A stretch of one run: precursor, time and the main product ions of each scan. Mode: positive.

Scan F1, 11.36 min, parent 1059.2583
[158.9586 9],[167.0554 18],[169.0592 10],[225.0352 13],[226.9237 7],[226.9545 36],[227.0418 8],[239.0937 45],[240.0794 16],[240.1038 15],[281.0588 9],[299.0624 25],[300.0599 8],[301.0672 13],[302.0694 8],[344.9893 8],[355.0713 46],[356.0755 13],[357.0642 20],[359.0191 27],[360.0274 10],[362.8545 7],[374.0804 13],[415.0339 11],[416.0662 7],[429.0945 11],[430.0780 13],[447.9109 6],[506.0922 6],[599.4811 7],[782.5451 7],[782.5894 8],[784.5609 7],[789.5701 7],[853.5646 9],[1059.2592 100]

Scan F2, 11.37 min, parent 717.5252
[158.9624 6],[175.0412 4],[176.0625 6],[226.9536 18],[242.9288 10],[243.9473 4],[270.9582 4],[311.0122 4],[335.1835 100],[336.1305 5],[336.1900 32],[337.1573 4],[363.2050 17],[378.9803 4],[715.5389 8]

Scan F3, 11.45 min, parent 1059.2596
[167.0530 9],[168.0495 6],[201.9580 6],[225.0438 16],[226.9215 6],[226.9544 18],[239.0925 23],[240.1017 16],[299.0293 9],[299.0635 34],[300.0562 15],[301.0377 5],[301.0645 10],[354.9609 8],[355.0392 19],[355.0673 23],[356.0776 13],[357.0449 10],[358.0636 7],[359.0305 9],[359.0637 7],[360.0159 6],[362.9233 13],[375.0753 5],[415.0329 8],[417.0208 6],[428.9800 6],[429.0781 10],[430.0865 8],[430.9152 10],[651.8671 5],[782.5409 5],[783.4988 6],[783.5819 7],[852.6749 5],[1059.2632 100]

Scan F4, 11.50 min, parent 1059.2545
[149.0410 7],[158.9659 8],[225.0463 11],[226.9528 20],[227.9574 6],[239.0979 26],[240.1009 17],[242.0991 7],[285.0016 7],[295.0838 7],[295.1096 10],[299.0612 34],[299.9780 6],[300.0597 8],[301.0725 10],[355.0412 18],[355.0699 16],[356.0726 24],[357.0706 21],[358.9774 8],[359.0356 12],[373.0822 7],[415.0231 13],[416.0298 8],[420.0060 6],[430.0901 6],[430.8947 7],[432.0699 7],[447.8853 7],[503.1069 8],[504.1112 7],[515.9302 6],[783.5792 11],[784.5848 6],[841.6269 7],[1059.2612 100]

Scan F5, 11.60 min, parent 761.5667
[163.1164 2],[184.0064 4],[184.0729 100],[185.0281 2],[185.0741 3],[186.0824 2],[191.1248 3],[209.1146 2],[216.9191 6],[218.9274 2],[226.9539 8],[270.9778 4],[379.2117 18],[393.2225 4],[420.9369 2],[504.3715 2],[623.4893 2],[758.6154 3],[758.6483 3],[759.5796 2]

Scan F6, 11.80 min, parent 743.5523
[135.0079 8],[184.0613 7],[200.9543 7],[201.9659 4],[226.9502 9],[230.9896 4],[270.9786 13],[336.9214 10],[363.1197 14],[363.2164 100],[364.2165 34],[365.2217 8],[373.2337 4],[673.5718 7],[676.6091 7],[743.5577 62]

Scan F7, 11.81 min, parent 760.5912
[127.1567 3],[135.0069 3],[158.9675 3],[184.0367 6],[184.0753 100],[185.0763 16],[207.2088 3],[216.9281 7],[219.1456 4],[226.9532 13],[270.9808 5],[352.9001 4],[363.1595 4],[367.1022 4],[462.1907 3],[496.3306 3],[690.6361 5],[757.6092 5]

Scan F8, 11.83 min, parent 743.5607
[134.0219 2],[134.9988 2],[135.0114 4],[200.9484 6],[226.9531 9],[268.9613 3],[270.9778 6],[317.1754 2],[336.9221 3],[363.0805 3],[363.1161 5],[363.2101 100],[364.1727 6],[364.2119 29],[365.2086 3],[674.5762 2],[743.5583 52]

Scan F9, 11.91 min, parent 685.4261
[158.9471 5],[176.0582 6],[226.9121 5],[226.9541 17],[319.0779 5],[319.1875 100],[320.1874 11],[414.8300 5],[683.5648 5],[685.4306 62]

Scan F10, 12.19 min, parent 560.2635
[158.9689 2],[181.0984 1],[218.9195 2],[226.9370 2],[289.9106 1],[290.9134 2],[303.8342 1],[558.1930 1],[558.2519 4],[560.2650 100]

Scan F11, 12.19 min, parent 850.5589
[95.0905 5],[129.0740 5],[146.9863 100],[164.9913 7],[184.0763 27],[200.9561 5],[203.1790 5],[226.9552 14],[362.9247 5],[430.9236 4],[467.2139 7],[526.3391 6],[544.2551 4],[577.5211 20],[578.5303 10],[597.4910 5],[599.5029 36],[600.5013 25],[601.5201 9],[647.5078 11],[669.4889 41],[670.4394 7],[670.4902 17],[671.5112 4],[720.4819 6],[721.5047 4],[723.5022 47],[724.5054 22],[725.4899 6],[782.4279 7],[782.5598 94],[783.5707 35],[784.4925 15],[784.5557 13],[785.4833 5],[793.4819 18]

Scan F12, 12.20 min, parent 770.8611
[120.9710 4],[146.9875 3],[158.9663 14],[164.0114 3],[184.0751 23],[226.9537 100],[227.9576 3],[294.9475 6],[362.9276 19],[430.9174 11],[560.2846 4],[628.5264 2],[629.4847 3],[727.4810 6],[728.4601 3]

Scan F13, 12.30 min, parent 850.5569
[146.9832 100],[158.9662 7],[164.9989 7],[184.0725 42],[226.9501 38],[306.8938 10],[310.9222 7],[336.9251 9],[362.9299 7],[378.9001 8],[467.2548 11],[514.8806 10],[577.4451 7],[577.5063 19],[578.5196 8],[599.4156 6],[599.4995 45],[600.4488 6],[600.4980 15],[601.4935 6],[669.3215 8],[669.4786 32],[670.4854 12],[670.5248 7],[723.4969 50],[724.5002 18],[725.5011 13],[782.4307 6],[782.5685 89],[783.5716 47],[784.4525 8],[784.5035 9],[784.5671 21],[785.4784 6],[793.4572 9],[794.4860 11]

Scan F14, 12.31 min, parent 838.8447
[98.0871 2],[146.9782 8],[158.9654 6],[182.9152 2],[184.0748 100],[185.0803 7],[200.9517 3],[208.0110 3],[216.9255 3],[226.9525 38],[280.8913 5],[294.9438 7],[308.2842 2],[336.9178 3],[359.1690 3],[362.8359 3],[362.9248 13],[430.9118 6],[596.5045 3],[612.5977 2],[650.5081 2],[651.5291 3],[652.6033 6],[653.6139 6],[654.5999 3],[698.5296 2],[723.4552 2],[725.5700 2],[775.5083 2],[777.5854 4],[778.6223 3],[783.4667 4],[813.6677 2],[835.6558 4],[836.5349 3],[836.6072 5]

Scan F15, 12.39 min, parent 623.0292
[125.9947 4],[204.9788 5],[248.9821 4],[269.9374 6],[287.9455 9],[288.9348 4],[289.9435 6],[290.9298 5],[329.9595 4],[331.9575 12],[332.9534 4],[349.9701 5],[351.9531 5],[352.9440 6],[354.9444 5],[373.9578 4],[391.9755 4],[393.9057 5],[393.9664 22],[395.9600 6],[413.9751 13],[415.9696 16],[455.9866 20],[457.9850 6],[458.9865 4],[475.9936 20],[477.9876 50],[478.9864 8],[494.0038 4],[495.9900 4],[540.0069 100],[541.0106 10],[542.0214 4],[558.0162 39],[559.0178 5],[623.0325 85]

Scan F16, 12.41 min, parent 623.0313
[125.9962 5],[168.0029 4],[204.9800 3],[245.9387 4],[287.9488 6],[289.9421 8],[290.9211 4],[291.9325 8],[309.9539 4],[311.9484 4],[329.9537 8],[331.9501 12],[332.9389 3],[333.9493 5],[351.9589 9],[353.9540 4],[354.9465 5],[373.9562 6],[391.9715 4],[393.9677 24],[395.9705 4],[413.9737 16],[415.9736 15],[416.9616 6],[455.9797 20],[457.9835 8],[475.9907 23],[476.9975 4],[477.9904 42],[478.9986 6],[540.0062 98],[541.0038 16],[558.0130 29],[559.0118 4],[602.0121 4],[623.0299 100]

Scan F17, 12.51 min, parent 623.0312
[204.9742 4],[274.9301 4],[287.9496 6],[289.9411 6],[290.9267 4],[291.9414 5],[309.9536 5],[311.9447 6],[329.9586 6],[331.9533 11],[349.9612 4],[351.9557 8],[391.9691 4],[393.9716 20],[395.9675 4],[413.9757 16],[415.9712 12],[416.9611 4],[455.9864 21],[457.9770 6],[475.9908 22],[476.9958 5],[477.9899 36],[478.9872 5],[540.0065 100],[541.0089 12],[558.0183 33],[623.0331 99]

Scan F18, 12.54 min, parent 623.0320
[125.9948 6],[204.9759 4],[245.9416 4],[267.9401 4],[287.9424 4],[289.9478 6],[290.9321 5],[291.9424 4],[292.9186 4],[331.9454 11],[333.9519 4],[349.9586 4],[351.9637 8],[353.9529 6],[373.9586 6],[393.9674 29],[395.9605 4],[413.9736 14],[415.9707 19],[455.9879 24],[457.9748 8],[475.9912 31],[476.9964 4],[477.9857 42],[478.9876 5],[493.9846 4],[540.0053 98],[541.0076 12],[558.0156 37],[559.0166 5],[623.0303 100]

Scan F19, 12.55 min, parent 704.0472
[125.0020 6],[184.0750 100],[185.0741 19],[190.0192 6],[240.9132 4],[264.2832 4],[455.9864 4],[603.0328 4],[622.0270 5],[636.2059 4],[644.0082 54],[645.0098 12]

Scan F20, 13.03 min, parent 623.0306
[125.9947 4],[248.9857 4],[269.9388 4],[274.9333 3],[287.9495 6],[289.9417 9],[290.9261 5],[291.9358 4],[311.9500 4],[329.9499 4],[331.9523 12],[333.9486 4],[336.9482 3],[351.9596 8],[352.9417 4],[353.9537 5],[373.9678 4],[393.9693 22],[395.9682 4],[413.9788 16],[415.9699 12],[455.9893 19],[457.9836 7],[475.9937 22],[477.9901 37],[478.9865 5],[540.0063 94],[541.0071 13],[558.0150 34],[559.0273 4],[623.0331 100]

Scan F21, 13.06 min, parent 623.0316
[125.9928 3],[204.9747 3],[247.9310 3],[269.9336 3],[287.9467 5],[289.9435 6],[291.9339 4],[311.9480 5],[329.9572 4],[331.9527 11],[333.9481 4],[349.9635 4],[351.9616 7],[352.9520 4],[353.9549 6],[373.9673 4],[393.9693 24],[395.9613 4],[413.9771 15],[415.9702 14],[455.9871 20],[457.9832 6],[475.9941 21],[477.9886 39],[478.9860 5],[540.0051 100],[541.0092 10],[558.0151 33],[623.0316 96]

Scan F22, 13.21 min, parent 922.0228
[301.1428 19],[302.1401 12],[483.8299 5],[545.5787 5],[677.9773 7],[922.0116 100]

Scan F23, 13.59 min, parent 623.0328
[125.9925 4],[269.9356 4],[287.9467 4],[289.9432 8],[290.9240 5],[291.9396 4],[311.9511 4],[329.9588 5],[331.9546 11],[333.9482 5],[351.9590 9],[353.9561 6],[393.9695 22],[395.9617 4],[413.9771 19],[415.9696 13],[455.9884 19],[457.9862 5],[475.9927 25],[477.9880 38],[478.9785 5],[540.0052 99],[541.0007 9],[558.0182 33],[623.0308 100]

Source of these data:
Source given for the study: animalia
Acquired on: maXis
Preparation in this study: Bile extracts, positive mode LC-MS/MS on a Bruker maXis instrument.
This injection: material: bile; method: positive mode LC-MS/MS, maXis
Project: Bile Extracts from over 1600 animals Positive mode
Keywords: Bile Acids, Animals, Bile Salts
MassIVE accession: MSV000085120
